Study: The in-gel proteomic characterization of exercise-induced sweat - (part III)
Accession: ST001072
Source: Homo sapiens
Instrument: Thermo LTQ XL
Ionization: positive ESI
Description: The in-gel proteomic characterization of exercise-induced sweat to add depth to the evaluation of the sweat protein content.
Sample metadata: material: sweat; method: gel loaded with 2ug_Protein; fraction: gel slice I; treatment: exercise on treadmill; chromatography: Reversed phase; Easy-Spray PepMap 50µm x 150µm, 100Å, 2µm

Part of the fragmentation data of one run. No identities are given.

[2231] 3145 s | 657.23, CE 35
366.33 (100), 639.13 (59), 204.16 (35), 274.18 (35), 638.33 (29), 291.94 (21), 637.16 (21), 610.54 (19), 598.03 (18), 621.14 (16), 365.65 (14), 563.14 (14), 543.39 (11), 596.94 (11), 616.59 (10), 628.31 (9), 594.10 (8), 612.67 (8), 599.51 (6), 615.89 (6), 520.92 (6), 518.82 (6), 594.85 (6), 611.23 (6), 561.08 (6), 442.65 (6), 587.58 (6), 546.97 (6)

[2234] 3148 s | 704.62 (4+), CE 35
732.60 (100), 824.72 (82), 768.15 (75), 677.04 (60), 686.75 (55), 685.97 (52), 590.05 (36), 874.21 (31), 960.09 (29), 645.18 (29), 641.36 (28), 685.29 (28), 890.77 (27), 569.23 (23), 535.58 (22), 584.84 (22), 618.49 (22), 668.23 (21), 683.73 (19), 667.39 (18), 449.38 (18), 662.84 (17), 679.13 (16), 624.32 (15), 687.48 (15), 609.53 (15), 657.92 (15), 653.56 (15)

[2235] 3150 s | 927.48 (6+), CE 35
957.64 (100), 758.38 (85), 896.30 (84), 1201.44 (80), 780.35 (74), 882.42 (73), 1182.66 (71), 973.06 (68), 1062.02 (66), 904.15 (65), 1157.71 (59), 1110.94 (56), 850.03 (56), 1138.48 (54), 858.96 (52), 1129.74 (46), 1008.83 (45), 1202.05 (44), 1001.16 (44), 988.26 (39), 992.50 (38), 915.51 (38), 1158.38 (37), 989.97 (37), 958.30 (36), 1179.61 (33), 999.68 (32), 959.37 (31)

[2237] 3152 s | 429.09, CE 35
341.13 (100), 358.73 (13), 411.22 (6), 319.07 (5), 208.94 (3), 410.28 (2)

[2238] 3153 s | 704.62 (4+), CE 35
732.62 (100), 824.60 (55), 874.23 (50), 768.22 (49), 890.81 (47), 687.08 (40), 686.11 (38), 641.90 (30), 535.64 (29), 668.24 (27), 677.06 (27), 584.80 (21), 526.35 (21), 641.26 (18), 825.25 (18), 591.03 (17), 684.76 (17), 644.95 (15), 669.36 (15), 575.80 (14), 960.21 (13), 674.21 (13), 645.98 (12), 794.78 (11), 610.19 (11), 568.47 (10), 449.72 (10), 961.04 (10)

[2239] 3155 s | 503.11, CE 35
281.04 (100), 415.16 (19), 485.11 (17), 221.15 (8), 341.15 (7), 484.31 (7), 298.93 (5), 264.95 (4), 443.75 (4), 466.83 (4), 298.26 (3), 456.58 (3), 459.11 (2), 388.87 (2), 461.98 (2), 483.26 (2)

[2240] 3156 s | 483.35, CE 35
465.11 (100), 446.98 (25), 233.03 (25), 466.14 (24), 175.01 (24), 424.20 (22), 389.17 (22), 437.40 (17), 455.08 (17), 441.90 (17), 368.84 (14), 464.37 (13), 441.09 (11), 463.19 (11), 425.34 (8), 290.61 (8), 411.46 (8), 453.37 (8), 347.14 (7), 392.03 (7), 474.04 (7), 291.31 (7), 471.11 (6), 351.22 (6), 159.20 (6), 283.13 (5), 407.20 (5), 445.18 (5)

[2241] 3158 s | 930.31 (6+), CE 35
911.91 (100), 907.47 (88), 903.32 (72), 1296.69 (47), 912.95 (45), 950.64 (43), 1138.97 (38), 870.40 (35), 973.25 (35), 884.50 (34), 964.28 (28), 1117.83 (28), 918.29 (27), 877.67 (26), 1105.41 (25), 999.42 (24), 990.44 (22), 910.69 (22), 883.74 (22), 898.88 (22), 1183.67 (21), 875.84 (21), 758.18 (20), 891.71 (19), 1205.55 (19), 1197.02 (19), 895.62 (19), 848.54 (19)

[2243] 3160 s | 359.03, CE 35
341.10 (100), 270.08 (27), 269.08 (17), 271.11 (17), 327.05 (15), 340.39 (12), 358.85 (6), 286.99 (6), 288.07 (6), 299.13 (5), 342.89 (5), 317.23 (5), 315.14 (4), 285.86 (4), 267.96 (4), 331.10 (4), 342.01 (3), 344.94 (3), 265.15 (3), 247.18 (3), 323.19 (3), 318.12 (3), 267.10 (3), 300.26 (2), 339.19 (2), 329.31 (2), 313.25 (2), 338.23 (2)

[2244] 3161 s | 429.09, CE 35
341.08 (100), 358.75 (7), 318.98 (6), 411.12 (5), 357.80 (4), 410.31 (3)

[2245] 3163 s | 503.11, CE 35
281.10 (100), 415.16 (29), 485.19 (16), 298.78 (10), 341.11 (10), 221.07 (9), 484.26 (7), 461.91 (3), 409.20 (3), 389.14 (3), 466.65 (2), 388.12 (2)

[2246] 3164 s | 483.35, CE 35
465.17 (100), 423.79 (29), 233.01 (19), 466.10 (19), 291.05 (15), 464.48 (15), 368.67 (14), 437.07 (14), 174.88 (13), 447.18 (12), 389.21 (12), 347.09 (11), 390.16 (11), 425.00 (11), 439.19 (10), 463.09 (10), 445.13 (9), 455.13 (9), 447.91 (8), 442.35 (7), 439.94 (7), 388.47 (6), 456.21 (6), 383.03 (6), 385.38 (6), 391.21 (6), 441.10 (5), 451.10 (5)

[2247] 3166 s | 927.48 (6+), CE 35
1158.09 (100), 1201.49 (85), 904.08 (56), 900.62 (44), 1297.30 (43), 1138.67 (42), 780.27 (42), 897.03 (38), 1144.87 (37), 1053.90 (33), 996.64 (33), 972.94 (30), 943.85 (30), 964.34 (29), 1179.78 (28), 1154.89 (26), 864.80 (25), 908.33 (25), 994.05 (24), 1150.51 (23), 758.51 (23), 968.57 (23), 1000.88 (23), 845.66 (23), 1220.33 (22), 858.58 (22), 891.86 (21), 818.84 (21)

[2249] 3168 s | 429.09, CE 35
341.06 (100), 358.71 (10), 318.91 (6), 411.05 (5), 357.84 (4), 410.18 (2)

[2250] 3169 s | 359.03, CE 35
341.01 (100), 269.98 (30), 269.06 (17), 327.01 (8), 271.08 (8), 358.86 (7), 268.08 (6), 287.98 (5), 313.16 (4), 343.09 (4), 287.08 (3), 344.80 (3), 318.05 (3), 342.00 (3), 285.95 (3), 265.11 (3), 331.23 (3), 314.97 (2), 339.22 (2), 274.09 (2), 330.21 (2)

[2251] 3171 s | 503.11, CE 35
281.11 (100), 415.07 (25), 485.25 (19), 341.05 (13), 298.77 (10), 221.15 (8), 484.25 (7), 462.03 (4), 265.32 (3), 482.85 (3), 409.05 (3), 444.01 (2), 493.37 (2), 367.14 (2)

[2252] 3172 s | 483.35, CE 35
465.09 (100), 466.00 (29), 369.26 (26), 437.16 (22), 463.20 (21), 424.21 (16), 291.10 (15), 464.46 (15), 175.17 (14), 439.23 (14), 409.19 (13), 389.07 (13), 444.90 (11), 425.09 (11), 232.68 (11), 420.37 (10), 442.28 (10), 446.91 (10), 351.21 (10), 441.64 (9), 454.10 (9), 421.23 (9), 406.20 (8), 423.32 (7), 427.11 (7), 438.25 (7), 367.38 (7), 447.90 (7)

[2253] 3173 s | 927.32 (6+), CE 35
1144.08 (100), 903.96 (96), 972.94 (91), 758.69 (75), 900.21 (71), 969.03 (66), 996.32 (65), 762.26 (62), 846.70 (61), 1129.81 (59), 909.93 (57), 988.33 (57), 1110.85 (56), 909.15 (56), 1008.41 (55), 780.33 (54), 863.90 (50), 866.35 (49), 1201.20 (46), 818.82 (46), 964.03 (46), 858.92 (45), 896.03 (44), 985.38 (44), 1001.10 (40), 1415.71 (38), 779.67 (37), 912.34 (36)

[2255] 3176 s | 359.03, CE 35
341.11 (100), 270.02 (28), 269.06 (15), 327.03 (13), 340.46 (12), 268.03 (9), 271.08 (7), 343.13 (5), 299.15 (4), 315.18 (4), 287.85 (3), 342.09 (3), 339.12 (3), 331.15 (2), 359.14 (2), 285.79 (2), 338.27 (2), 288.96 (2), 264.90 (2)

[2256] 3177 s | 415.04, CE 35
327.01 (100), 344.76 (16), 397.07 (11), 396.26 (4), 399.05 (4), 320.95 (3)

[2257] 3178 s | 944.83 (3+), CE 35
923.72 (100), 922.90 (23), 926.18 (21), 927.74 (16), 1030.80 (16), 926.92 (15), 797.60 (14), 1353.77 (13), 535.51 (13), 1213.90 (12), 1303.20 (12), 864.40 (12), 669.71 (12), 1085.88 (11), 913.44 (11), 1169.50 (10), 779.69 (9), 1252.76 (9), 908.97 (8), 1029.27 (8), 739.33 (8), 1352.86 (8), 566.76 (8), 582.92 (8), 1063.83 (7), 1251.18 (7), 576.47 (7), 888.61 (7)

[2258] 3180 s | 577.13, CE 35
559.10 (100), 221.10 (72), 355.22 (55), 558.30 (43), 414.94 (34), 517.98 (31), 281.17 (30), 431.58 (26), 489.15 (24), 541.11 (23), 462.66 (21), 530.70 (16), 540.24 (16), 463.41 (16), 440.97 (14), 517.11 (14), 536.09 (13), 354.54 (12), 470.27 (11), 460.49 (11), 483.03 (11), 567.53 (11), 568.14 (11), 496.53 (11), 532.57 (11), 533.60 (10), 523.13 (10), 295.09 (10)

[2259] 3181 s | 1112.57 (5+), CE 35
1053.20 (100), 1225.38 (53), 1367.67 (46), 1282.07 (37), 1045.89 (36), 1220.11 (32), 1075.80 (31), 1167.58 (30), 1099.01 (28), 1201.56 (26), 1278.21 (25), 888.22 (25), 1258.73 (23), 1253.40 (23), 1252.25 (23), 1181.46 (22), 1343.38 (22), 1338.60 (21), 1334.06 (21), 960.02 (21), 1012.71 (20), 1164.85 (20), 947.61 (20), 1255.29 (20), 1191.47 (20), 1296.99 (19), 1332.54 (19), 1035.36 (19)

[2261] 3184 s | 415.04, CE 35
327.02 (100), 344.88 (14), 397.18 (9), 396.42 (5), 399.22 (4), 301.03 (2)

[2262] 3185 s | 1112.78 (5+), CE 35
998.96 (100), 1224.76 (62), 1046.11 (61), 1053.19 (57), 959.27 (57), 1326.38 (50), 1225.71 (48), 951.52 (43), 1192.76 (43), 1282.29 (43), 1201.42 (42), 1085.81 (41), 1343.06 (39), 1196.21 (37), 1202.62 (33), 1314.58 (30), 994.30 (29), 1343.88 (28), 1193.48 (28), 1335.68 (28), 1438.23 (27), 954.31 (25), 1481.12 (25), 1171.64 (24), 1169.12 (24), 1451.47 (23), 1197.11 (23), 1003.73 (23)

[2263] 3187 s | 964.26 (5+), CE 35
1204.10 (100), 946.24 (20), 1151.83 (13), 1230.09 (10), 539.03 (9), 1147.73 (8), 1177.49 (7), 903.41 (7), 945.32 (7), 1067.19 (7), 1229.06 (7), 1150.71 (7), 938.82 (6), 760.00 (6), 926.00 (6), 1155.58 (6), 924.86 (6), 940.58 (6), 933.44 (6), 844.74 (5), 1016.84 (5), 894.79 (5), 1356.94 (5), 1132.60 (5), 1278.93 (5), 919.90 (5), 1113.47 (5), 872.88 (5)

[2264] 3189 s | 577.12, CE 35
559.00 (100), 355.12 (40), 221.03 (36), 517.81 (32), 489.21 (30), 463.23 (29), 516.86 (19), 558.31 (18), 415.14 (17), 266.95 (17), 281.19 (16), 539.26 (14), 559.69 (12), 547.30 (10), 540.30 (10), 531.22 (9), 577.08 (8), 557.19 (8), 401.21 (7), 514.25 (7), 455.35 (7), 461.16 (7), 433.11 (7), 518.46 (7), 528.25 (7), 563.77 (7), 567.20 (7), 561.42 (6)

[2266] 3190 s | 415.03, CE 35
326.99 (100), 344.72 (15), 396.99 (10), 399.21 (5), 396.14 (4), 355.74 (2), 395.01 (2)

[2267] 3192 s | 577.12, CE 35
559.25 (100), 558.63 (59), 355.11 (58), 517.99 (48), 463.15 (44), 541.08 (38), 488.75 (37), 281.18 (36), 414.99 (29), 557.04 (24), 530.74 (21), 221.05 (20), 558.00 (18), 482.99 (17), 514.15 (17), 532.97 (13), 418.65 (13), 400.80 (13), 540.25 (12), 267.07 (11), 517.09 (11), 519.55 (11), 479.56 (10), 444.11 (9), 449.55 (9), 481.19 (9), 531.63 (9), 513.11 (9)

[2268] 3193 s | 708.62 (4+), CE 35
690.91 (100), 740.83 (81), 649.14 (65), 594.03 (56), 690.14 (54), 668.15 (53), 576.15 (50), 689.40 (50), 776.04 (44), 832.64 (38), 641.69 (34), 895.98 (34), 675.48 (34), 595.16 (33), 648.50 (32), 813.31 (32), 673.70 (32), 664.19 (32), 663.01 (31), 775.19 (29), 627.35 (28), 798.28 (28), 732.09 (28), 647.87 (28), 645.97 (26), 661.89 (26), 671.94 (26), 484.37 (25)

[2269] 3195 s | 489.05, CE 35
401.16 (100), 470.72 (18), 471.47 (8), 429.34 (5), 394.47 (4), 418.11 (4), 375.16 (3), 459.93 (3), 352.96 (3), 488.66 (3), 452.33 (2), 419.08 (2), 373.53 (2), 468.97 (2), 427.30 (2)

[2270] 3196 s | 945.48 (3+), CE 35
923.70 (100), 927.50 (35), 924.40 (30), 910.64 (22), 668.94 (17), 1023.98 (17), 926.62 (17), 909.61 (16), 777.35 (14), 1069.78 (13), 1082.94 (13), 1352.88 (12), 1082.02 (12), 1056.39 (12), 572.02 (11), 914.53 (11), 798.62 (11), 1245.94 (10), 1120.28 (9), 585.16 (9), 670.77 (9), 1212.45 (8), 1170.89 (8), 901.82 (8), 1810.14 (8), 555.34 (8), 886.08 (7), 718.35 (7)

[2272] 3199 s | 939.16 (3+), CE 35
1168.68 (100), 1236.60 (70), 1135.75 (65), 1352.92 (65), 1451.96 (56), 1091.79 (55), 1281.91 (53), 1286.63 (53), 669.51 (52), 584.92 (51), 1015.27 (44), 1464.00 (42), 1124.91 (42), 1074.57 (39), 898.82 (38), 893.70 (38), 1453.09 (37), 924.26 (33), 1335.56 (31), 825.51 (31), 765.73 (30), 1329.94 (30), 1091.06 (30), 1237.67 (29), 526.46 (29), 1136.67 (29), 869.97 (27), 1169.75 (27)

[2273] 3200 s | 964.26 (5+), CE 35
1203.94 (100), 1152.12 (53), 941.35 (24), 903.14 (18), 1171.86 (18), 947.92 (17), 1083.01 (16), 946.67 (16), 1204.79 (16), 945.79 (13), 1303.58 (13), 1197.98 (13), 1058.24 (12), 1119.41 (11), 1172.51 (11), 1135.49 (11), 1114.05 (10), 1210.58 (10), 1271.40 (10), 1428.76 (10), 924.57 (9), 871.89 (9), 828.52 (9), 1211.85 (9), 1123.59 (8), 943.72 (8), 911.58 (8), 774.77 (8)

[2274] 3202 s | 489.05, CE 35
401.10 (100), 471.07 (18), 470.31 (11), 468.73 (5), 395.12 (5), 469.46 (5), 430.10 (4), 472.08 (3), 453.20 (3), 418.31 (3), 445.24 (3), 450.61 (2), 451.24 (2), 443.27 (2), 429.20 (2), 447.89 (2), 375.08 (2)

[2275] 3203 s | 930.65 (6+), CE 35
1205.49 (100), 1184.07 (51), 1200.90 (48), 1133.82 (42), 907.56 (33), 960.83 (31), 912.04 (28), 845.41 (28), 1144.50 (26), 1007.05 (25), 987.57 (20), 957.50 (19), 1182.17 (19), 998.98 (19), 858.64 (19), 896.84 (18), 862.66 (18), 968.35 (18), 1138.48 (18), 758.57 (17), 870.99 (16), 908.79 (16), 1132.76 (15), 996.64 (15), 910.25 (14), 852.55 (13), 722.64 (13), 854.74 (13)

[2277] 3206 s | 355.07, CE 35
267.00 (100), 284.94 (19), 339.12 (4), 337.28 (3), 269.04 (2), 336.55 (2)

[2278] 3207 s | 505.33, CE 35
487.08 (100), 283.14 (58), 281.04 (53), 417.02 (29), 447.34 (21), 469.07 (18), 282.22 (17), 391.32 (15), 446.03 (14), 486.38 (13), 459.13 (9), 485.12 (9), 329.27 (8), 429.29 (8), 369.04 (8), 416.19 (7), 300.66 (7), 445.09 (7), 400.92 (7), 463.69 (7), 488.18 (7), 461.10 (7), 343.20 (7), 223.15 (6), 411.94 (6), 342.32 (6), 410.89 (6), 221.16 (6)

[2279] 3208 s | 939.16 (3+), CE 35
1236.94 (100), 1168.70 (66), 1285.95 (55), 669.57 (54), 1082.29 (49), 1091.38 (47), 641.37 (46), 1281.89 (44), 1074.72 (44), 893.64 (41), 1453.03 (41), 1451.78 (41), 921.56 (40), 535.56 (40), 1580.80 (37), 1228.68 (37), 1171.22 (37), 677.30 (36), 824.97 (34), 879.78 (28), 953.33 (28), 1335.68 (27), 1135.75 (27), 781.83 (27), 585.13 (26), 1073.29 (26), 798.44 (26), 894.93 (25)

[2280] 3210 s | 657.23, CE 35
366.19 (100), 639.14 (92), 638.35 (43), 598.20 (40), 543.09 (40), 204.09 (37), 648.60 (24), 597.46 (21), 639.97 (17), 521.35 (17), 563.25 (17), 274.08 (15), 615.51 (13), 620.57 (13), 621.47 (11), 636.32 (11), 637.28 (10), 628.40 (9), 292.05 (9), 537.47 (9), 377.38 (8), 570.11 (7), 618.91 (7), 593.10 (7), 610.21 (7), 645.49 (7), 471.31 (7), 494.99 (7)

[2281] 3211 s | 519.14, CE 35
501.14 (100), 281.15 (62), 500.21 (44), 460.03 (31), 424.96 (28), 405.16 (28), 503.24 (27), 404.42 (18), 502.41 (18), 475.13 (16), 472.28 (16), 473.22 (15), 499.21 (15), 483.21 (15), 482.56 (14), 478.16 (13), 477.51 (11), 383.31 (10), 429.33 (10), 498.48 (10), 481.20 (9), 519.10 (9), 331.21 (8), 459.17 (8), 495.75 (8), 504.09 (8), 463.48 (8), 442.05 (7)

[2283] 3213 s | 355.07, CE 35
267.05 (100), 285.05 (17), 339.17 (5), 337.09 (3), 284.43 (2)

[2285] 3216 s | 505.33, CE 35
283.09 (100), 487.20 (99), 281.05 (71), 486.57 (55), 417.17 (47), 282.12 (31), 410.90 (25), 447.42 (25), 468.87 (24), 446.09 (23), 487.87 (22), 489.09 (20), 461.02 (19), 429.21 (19), 505.03 (18), 343.11 (16), 416.31 (14), 445.14 (13), 484.98 (13), 390.98 (13), 299.81 (13), 464.03 (12), 221.05 (12), 341.31 (10), 223.31 (10), 390.06 (9), 369.02 (8), 300.78 (8)

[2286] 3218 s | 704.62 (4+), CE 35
768.30 (100), 824.73 (80), 874.21 (71), 732.77 (58), 686.66 (44), 676.87 (43), 685.86 (35), 585.12 (34), 857.68 (32), 641.68 (32), 644.84 (26), 668.12 (22), 632.75 (20), 687.36 (20), 910.23 (19), 591.95 (18), 640.82 (16), 591.01 (16), 526.24 (15), 618.94 (15), 571.72 (14), 677.62 (13), 642.64 (12), 673.77 (12), 535.40 (11), 960.19 (11), 568.71 (11), 645.62 (11)

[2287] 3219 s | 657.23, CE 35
366.10 (100), 639.23 (68), 597.95 (43), 543.17 (40), 638.24 (40), 204.05 (38), 611.18 (34), 620.97 (32), 274.19 (28), 613.11 (23), 292.12 (20), 617.00 (18), 594.01 (16), 599.19 (16), 561.00 (15), 629.69 (13), 619.13 (13), 585.25 (12), 596.75 (12), 562.91 (11), 521.26 (11), 406.66 (10), 636.65 (10), 386.14 (10), 647.76 (9), 603.05 (9), 630.48 (9), 657.06 (9)

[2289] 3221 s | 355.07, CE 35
267.05 (100), 285.00 (19), 337.15 (3), 269.09 (3), 339.32 (3)

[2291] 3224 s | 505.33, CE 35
487.12 (100), 283.13 (67), 281.13 (47), 417.31 (34), 282.18 (29), 469.22 (14), 343.05 (14), 447.23 (14), 489.23 (14), 446.01 (13), 411.19 (13), 485.03 (13), 488.13 (12), 460.75 (11), 448.54 (11), 369.21 (9), 371.32 (9), 401.32 (9), 463.68 (8), 416.27 (8), 461.44 (8), 505.22 (8), 391.12 (7), 414.97 (7), 445.19 (7), 342.35 (6), 220.87 (6), 412.11 (6)

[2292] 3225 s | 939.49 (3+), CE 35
1347.85 (100), 1125.97 (91), 1353.86 (87), 1236.58 (86), 1237.70 (86), 1074.34 (81), 677.11 (76), 535.34 (76), 884.13 (68), 1125.14 (67), 1452.03 (66), 669.37 (63), 1452.92 (61), 1135.65 (59), 925.88 (58), 893.24 (57), 641.74 (57), 1282.84 (52), 920.89 (52), 898.83 (51), 1286.53 (51), 1364.89 (51), 1090.43 (50), 1069.52 (46), 921.55 (46), 1347.12 (46), 894.87 (45), 927.88 (44)

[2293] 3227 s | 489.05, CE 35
401.05 (100), 471.07 (24), 470.29 (8), 430.07 (7), 453.04 (5), 469.25 (5), 395.14 (5), 418.01 (4), 375.18 (3), 429.07 (2), 443.38 (2)

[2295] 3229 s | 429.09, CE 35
341.10 (100), 358.88 (7), 358.01 (6), 411.17 (5), 318.93 (4), 410.27 (3)

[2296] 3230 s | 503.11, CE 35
281.09 (100), 415.08 (21), 485.23 (18), 298.51 (9), 341.09 (9), 484.33 (8), 221.18 (5), 461.97 (4), 482.94 (3), 443.98 (3), 389.09 (3), 456.93 (3), 485.98 (3), 265.01 (2), 409.08 (2), 466.35 (2), 459.24 (2), 248.99 (2)
